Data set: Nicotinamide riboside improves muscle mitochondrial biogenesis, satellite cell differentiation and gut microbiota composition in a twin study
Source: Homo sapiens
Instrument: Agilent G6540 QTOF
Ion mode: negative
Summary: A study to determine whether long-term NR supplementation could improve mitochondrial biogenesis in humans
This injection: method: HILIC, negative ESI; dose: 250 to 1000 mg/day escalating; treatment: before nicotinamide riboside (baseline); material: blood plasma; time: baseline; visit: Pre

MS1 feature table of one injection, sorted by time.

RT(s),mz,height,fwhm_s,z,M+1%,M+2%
613,314.989,8.7e2,13,-,-,-
613,426.989,8.1e2,19,-,-,-
614,438.997,8.3e2,7,-,-,-
614,462.987,8.2e2,5,-,-,-
615,354.994,8.9e2,12,-,-,-
617,502.996,8.3e2,42,-,-,-
618,804.998,8.8e2,29,-,-,-
618,468.991,8.0e2,32,-,-,-
618,444.993,9.7e2,7,-,-,-
618,753.006,8.0e2,8,-,-,-
619,390.994,8.5e2,9,-,-,-
620,436.992,8.3e2,7,-,-,-
620,510.995,8.1e2,13,-,-,-
620,683.002,8.0e2,16,-,-,-
620,647.000,8.0e2,8,-,-,-
620,408.988,8.2e2,7,-,-,-
621,619.002,8.5e2,11,-,-,-
622,374.990,1.0e3,15,-,-,-
622,368.990,9.1e2,12,-,-,-
622,616.998,8.1e2,18,-,-,-
622,921.007,7.9e2,13,-,-,-
622,350.993,9.4e2,41,-,-,-
622,180.990,8.7e2,9,-,-,-
622,314.990,8.6e2,9,-,-,-
623,400.991,8.7e2,17,-,-,-
623,226.996,1.2e3,13,-,-,-
623,585.002,8.8e2,13,-,-,-
623,602.996,8.5e2,21,-,-,-
623,713.000,8.5e2,36,-,-,-
623,511.004,8.2e2,5,-,-,-
623,466.994,8.2e2,9,-,-,-
624,406.994,9.4e2,14,-,-,-
624,674.996,8.1e2,32,-,-,-
625,470.995,8.2e2,24,-,-,-
625,442.993,8.0e2,5,-,-,-
625,376.995,8.4e2,4,-,-,-
626,368.980,9.1e2,6,-,-,-
626,454.999,8.7e2,36,-,-,-
626,452.997,9.5e2,12,-,-,-
626,396.990,8.4e2,9,-,-,-
